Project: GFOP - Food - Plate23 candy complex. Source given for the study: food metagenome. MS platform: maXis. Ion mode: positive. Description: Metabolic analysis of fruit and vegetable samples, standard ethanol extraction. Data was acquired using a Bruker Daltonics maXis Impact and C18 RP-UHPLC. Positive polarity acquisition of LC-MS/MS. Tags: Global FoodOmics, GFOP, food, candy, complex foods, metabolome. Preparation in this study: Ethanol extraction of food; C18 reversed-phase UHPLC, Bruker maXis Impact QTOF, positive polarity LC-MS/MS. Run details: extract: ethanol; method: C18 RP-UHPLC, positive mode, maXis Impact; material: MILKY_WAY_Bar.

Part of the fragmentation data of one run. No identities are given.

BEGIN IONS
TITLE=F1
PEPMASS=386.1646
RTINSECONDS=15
188.0930 3
203.0522 100
204.0555 36
205.0652 21
206.0673 4
206.1011 6
END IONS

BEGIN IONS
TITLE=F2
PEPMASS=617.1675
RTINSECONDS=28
393.9733 19
413.9783 12
415.9730 13
455.1156 32
455.9860 22
475.9925 22
477.9904 34
540.0055 100
558.0162 34
617.1667 87
END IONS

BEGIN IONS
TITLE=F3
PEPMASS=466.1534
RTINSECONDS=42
181.0723 100
182.0759 7
255.0337 9
273.0489 22
289.1238 6
399.0772 6
403.1069 28
417.0935 26
421.1208 9
466.1535 96
END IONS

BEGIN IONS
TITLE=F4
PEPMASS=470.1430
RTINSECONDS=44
138.0663 11
181.0716 100
182.0752 11
237.0273 7
255.0382 10
273.0497 25
399.0817 10
403.1063 9
405.1008 10
417.0930 32
END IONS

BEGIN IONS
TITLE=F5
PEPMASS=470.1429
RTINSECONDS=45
138.0666 9
181.0714 100
182.0731 8
255.0401 10
273.0496 24
399.0859 7
403.1059 14
405.1017 10
417.0950 37
418.0975 8
END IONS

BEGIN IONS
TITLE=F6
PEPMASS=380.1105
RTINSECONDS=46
138.0658 17
181.0713 100
182.0737 8
203.0532 91
204.0571 4
219.0183 7
221.0641 16
237.0300 16
255.0391 31
273.0510 46
END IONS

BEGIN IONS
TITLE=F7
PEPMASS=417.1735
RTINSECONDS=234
273.1272 8
355.1708 25
356.1808 5
357.1539 6
358.1519 5
417.1742 100
END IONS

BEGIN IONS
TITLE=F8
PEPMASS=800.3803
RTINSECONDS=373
152.0704 36
220.0367 15
294.0739 11
335.2573 100
336.2621 21
536.2781 20
554.2889 94
555.2865 30
584.2994 14
800.3851 12
END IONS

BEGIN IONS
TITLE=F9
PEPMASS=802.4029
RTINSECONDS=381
152.0678 5
220.0365 23
250.0460 4
268.0561 4
286.0702 3
337.2741 100
338.2766 21
339.2804 3
466.1308 4
556.3044 11
END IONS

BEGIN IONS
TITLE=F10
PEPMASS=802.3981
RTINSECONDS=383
220.0364 23
250.0467 5
286.0692 3
337.2736 100
338.2767 20
339.2757 3
448.1204 3
466.1335 3
556.3037 10
557.3082 4
END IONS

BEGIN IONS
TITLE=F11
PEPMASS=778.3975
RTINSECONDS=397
152.0701 33
188.0925 10
220.0360 10
313.2737 95
314.2762 18
514.2932 20
532.3029 100
533.3049 30
562.3118 17
580.3269 14
END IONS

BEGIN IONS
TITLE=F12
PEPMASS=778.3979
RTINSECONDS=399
140.0685 8
152.0711 17
188.0920 9
294.0746 9
313.2744 100
314.2767 18
514.2924 20
532.3031 91
533.3074 27
562.3146 13
END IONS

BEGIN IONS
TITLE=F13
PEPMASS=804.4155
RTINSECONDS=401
152.0677 4
220.0367 26
221.0392 4
250.0509 5
268.0599 5
339.2893 100
340.2938 23
558.3159 8
588.3372 4
768.3835 5
END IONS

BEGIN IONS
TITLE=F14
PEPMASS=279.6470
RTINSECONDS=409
104.1066 61
112.9910 34
124.9990 29
136.9298 39
149.0102 19
162.9500 24
180.9568 25
184.0730 100
198.9674 37
216.9773 29
END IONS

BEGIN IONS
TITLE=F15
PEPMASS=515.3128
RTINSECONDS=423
104.1072 27
146.9795 17
313.2727 19
459.2490 100
460.2500 8
478.3179 4
END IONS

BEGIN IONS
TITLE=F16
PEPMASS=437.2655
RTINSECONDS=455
98.9837 32
109.1009 9
121.1018 9
135.1169 10
149.1326 12
155.0094 54
173.0198 14
265.2503 15
339.2906 100
340.2926 23
END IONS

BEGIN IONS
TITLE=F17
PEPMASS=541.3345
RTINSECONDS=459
104.1074 5
487.2769 21
503.2180 7
541.3340 100
END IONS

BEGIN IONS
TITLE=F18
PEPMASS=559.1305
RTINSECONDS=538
223.0646 4
224.0621 4
225.0613 10
285.0112 6
299.0646 7
301.0590 6
355.0707 5
356.0715 5
357.0629 10
559.1320 100
END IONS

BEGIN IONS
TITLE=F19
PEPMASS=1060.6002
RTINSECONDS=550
152.0703 5
220.0387 17
250.0481 7
466.1299 8
595.4714 100
596.4759 40
597.4765 11
814.4963 14
815.5076 9
1060.5878 8
END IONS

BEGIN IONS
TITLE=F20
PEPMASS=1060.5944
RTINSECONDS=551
220.0362 13
250.0473 5
268.0597 3
466.1325 9
595.4730 100
596.4781 40
597.4792 12
814.5016 16
815.5029 9
1060.6027 5
END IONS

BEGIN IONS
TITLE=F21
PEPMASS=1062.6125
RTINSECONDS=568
152.0705 7
220.0358 14
250.0476 4
466.1321 7
597.4880 100
598.4912 40
599.4947 9
816.5189 14
817.5202 7
1062.6127 7
END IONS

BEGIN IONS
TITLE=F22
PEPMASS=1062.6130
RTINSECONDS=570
152.0700 6
220.0361 15
250.0473 3
466.1323 8
597.4877 100
598.4908 42
599.4944 9
816.5168 15
817.5206 7
1062.6133 6
END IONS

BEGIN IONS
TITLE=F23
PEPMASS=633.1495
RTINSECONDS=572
223.0666 5
285.0072 5
299.0619 7
300.0636 7
301.0594 8
355.0706 9
356.0675 7
357.0688 16
373.1019 5
633.1497 100
END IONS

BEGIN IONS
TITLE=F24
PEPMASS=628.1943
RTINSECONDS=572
223.0634 48
225.0437 27
285.0084 39
299.0600 51
300.0594 16
355.0701 100
356.0701 35
357.0696 20
359.0280 26
371.0996 20
END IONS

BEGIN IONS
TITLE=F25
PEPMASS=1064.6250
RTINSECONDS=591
152.0703 4
220.0368 16
250.0472 3
466.1314 7
599.5038 100
600.5066 42
601.5106 9
818.5320 16
819.5352 9
1064.6294 6
END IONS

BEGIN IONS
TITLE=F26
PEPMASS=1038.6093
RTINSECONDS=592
152.0702 5
220.0366 13
448.1208 5
466.1327 7
573.4879 100
574.4915 39
575.4954 8
792.5165 17
793.5222 8
1038.6122 6
END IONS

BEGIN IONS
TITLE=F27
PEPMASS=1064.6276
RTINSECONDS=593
152.0701 4
220.0365 14
250.0469 4
466.1319 7
599.5038 100
600.5067 42
601.5102 9
818.5325 15
819.5359 8
1064.6274 6
END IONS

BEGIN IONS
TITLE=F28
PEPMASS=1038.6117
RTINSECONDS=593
220.0365 14
250.0476 4
466.1315 8
573.4882 100
574.4913 39
575.4957 6
792.5153 17
793.5211 8
822.5280 3
1038.6129 7
END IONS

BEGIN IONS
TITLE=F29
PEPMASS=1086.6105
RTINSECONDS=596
290.0397 20
305.0840 6
329.0833 11
390.1369 40
391.1383 7
470.1036 20
488.1151 100
489.1132 12
762.4978 11
1086.6116 68
END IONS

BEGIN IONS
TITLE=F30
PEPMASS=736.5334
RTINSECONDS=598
184.0725 15
185.0769 1
306.2794 6
482.3152 1
734.5687 1
736.5334 100
END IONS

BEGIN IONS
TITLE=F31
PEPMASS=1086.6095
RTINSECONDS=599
290.0373 16
305.0861 13
329.0880 12
390.1375 54
470.1054 27
488.1130 100
489.1156 16
762.5062 11
1068.5920 8
1086.6066 91
END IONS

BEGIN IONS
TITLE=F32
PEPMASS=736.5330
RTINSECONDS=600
184.0296 1
184.0734 15
185.0761 1
306.2796 6
482.3101 1
556.4675 1
597.4836 1
619.4682 1
734.5740 1
736.5344 100
END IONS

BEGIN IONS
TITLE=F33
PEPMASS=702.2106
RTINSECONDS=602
223.0634 42
285.0095 30
299.0615 52
300.0609 16
355.0697 100
356.0717 33
357.0679 22
359.0278 44
371.1018 25
429.0900 21
END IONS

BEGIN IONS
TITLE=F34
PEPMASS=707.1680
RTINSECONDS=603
223.0626 8
299.0629 8
301.0650 6
355.0686 10
356.0705 8
357.0715 12
358.0688 6
360.0316 8
361.0274 6
707.1683 100
END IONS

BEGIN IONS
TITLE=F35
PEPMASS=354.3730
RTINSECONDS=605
102.0908 1
116.1058 2
144.1379 1
284.2946 40
285.2985 8
354.3738 100
END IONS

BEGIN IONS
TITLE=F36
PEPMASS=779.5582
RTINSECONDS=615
146.9825 6
184.0730 100
185.0762 6
335.2602 5
337.2743 30
338.2768 6
339.2881 5
599.5082 11
600.5049 6
617.5152 8
END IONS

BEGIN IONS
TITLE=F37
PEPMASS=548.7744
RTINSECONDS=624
137.1328 44
239.9564 45
293.9644 43
313.2816 31
323.9736 44
479.3682 100
545.4039 39
546.3945 38
END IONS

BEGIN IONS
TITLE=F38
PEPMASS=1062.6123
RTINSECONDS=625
290.0389 24
390.1398 34
470.1035 31
488.1125 92
489.1168 17
601.5178 60
602.5242 24
738.5047 21
820.5497 19
1062.6116 100
END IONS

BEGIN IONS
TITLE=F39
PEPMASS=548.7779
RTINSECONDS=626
239.2394 89
239.9613 95
479.3773 100
480.3705 83
END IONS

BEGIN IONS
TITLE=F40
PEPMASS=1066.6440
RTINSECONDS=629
220.0358 15
390.1382 11
466.1313 9
488.1139 17
601.5192 100
602.5214 42
820.5462 21
821.5513 13
1062.6096 10
1063.6122 15
END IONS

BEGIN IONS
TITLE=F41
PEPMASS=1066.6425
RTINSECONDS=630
220.0367 15
390.1377 10
466.1294 11
488.1136 22
601.5195 100
602.5226 48
820.5513 23
821.5500 10
1062.6083 13
1063.6111 16
END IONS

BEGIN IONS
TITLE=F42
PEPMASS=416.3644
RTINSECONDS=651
122.0727 4
123.0809 3
150.0683 14
151.0746 100
152.0791 16
163.0753 3
177.0886 6
191.1058 28
205.1202 4
416.3664 24
END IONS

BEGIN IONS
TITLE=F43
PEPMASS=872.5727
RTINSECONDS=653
87.0433 3
157.1210 4
184.0743 3
206.1022 3
507.4014 4
533.3323 5
575.5005 50
576.5089 4
703.5772 4
872.5758 100
END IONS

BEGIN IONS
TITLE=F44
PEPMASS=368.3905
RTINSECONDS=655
88.0764 5
368.3897 100
END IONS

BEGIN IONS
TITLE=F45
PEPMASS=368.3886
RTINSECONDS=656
368.3901 100
368.4228 40
END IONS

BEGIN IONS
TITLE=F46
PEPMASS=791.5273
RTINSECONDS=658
184.0724 100
185.0755 14
313.2782 5
511.2886 8
535.2910 7
620.5128 5
788.6164 5
791.5257 99
END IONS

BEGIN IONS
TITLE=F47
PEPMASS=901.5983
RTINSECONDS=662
290.0385 5
308.0478 5
326.0604 22
417.2461 5
597.4896 4
601.5211 24
602.5114 4
649.4199 5
784.4858 5
901.5978 100
END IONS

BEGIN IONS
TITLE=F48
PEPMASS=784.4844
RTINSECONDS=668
124.9990 3
167.9797 7
184.0728 100
185.0780 5
325.2115 8
439.2227 7
504.2457 11
724.5176 3
782.5635 4
784.4879 70
END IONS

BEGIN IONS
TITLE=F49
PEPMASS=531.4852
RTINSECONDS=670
159.0903 7
160.0761 9
161.0756 9
334.8079 7
336.8005 8
531.4852 100
END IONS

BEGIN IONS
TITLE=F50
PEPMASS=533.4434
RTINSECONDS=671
318.7948 5
365.1006 4
381.7934 3
426.7957 5
531.3898 7
531.4841 25
533.4452 100
END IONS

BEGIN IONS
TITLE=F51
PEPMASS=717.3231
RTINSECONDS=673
121.1013 6
383.3177 7
433.3266 7
549.4126 100
550.4184 25
573.4908 62
574.4910 33
575.4949 8
621.4743 7
715.4360 7
END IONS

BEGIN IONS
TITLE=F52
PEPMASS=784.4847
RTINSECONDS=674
146.9763 4
167.9804 8
184.0739 100
185.0765 5
185.9922 5
325.2180 4
439.2200 10
504.2510 12
782.5698 3
784.4848 91
END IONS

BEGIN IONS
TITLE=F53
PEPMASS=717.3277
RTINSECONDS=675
299.2251 5
321.1964 4
439.3813 7
461.3582 6
549.4125 100
550.4163 21
551.4163 7
573.4846 22
574.4886 14
575.4905 4
END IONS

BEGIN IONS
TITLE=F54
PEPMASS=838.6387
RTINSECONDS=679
158.9635 1
784.4783 3
838.6359 100
END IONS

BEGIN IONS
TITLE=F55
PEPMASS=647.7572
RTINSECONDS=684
535.4302 7
632.0853 7
632.4103 8
645.4662 5
645.5173 6
647.7537 100
END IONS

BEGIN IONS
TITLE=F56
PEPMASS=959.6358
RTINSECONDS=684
200.1192 4
591.3811 4
765.4906 4
956.6357 3
959.6370 100
END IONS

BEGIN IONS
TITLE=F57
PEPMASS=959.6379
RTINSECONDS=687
784.4873 5
797.6508 5
959.6389 100
END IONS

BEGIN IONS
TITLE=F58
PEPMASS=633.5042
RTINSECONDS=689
321.2376 15
322.2392 6
563.4167 5
631.4885 5
633.5037 100
END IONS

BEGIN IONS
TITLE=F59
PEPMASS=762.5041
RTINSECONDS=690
120.9657 57
164.0083 93
184.0736 30
599.5067 55
600.5048 27
621.4855 93
622.4910 31
719.4592 52
720.4611 17
762.5057 100
END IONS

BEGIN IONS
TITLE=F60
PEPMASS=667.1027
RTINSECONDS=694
475.2883 6
533.3392 7
651.4352 7
651.7617 7
665.4474 7
667.1026 100
END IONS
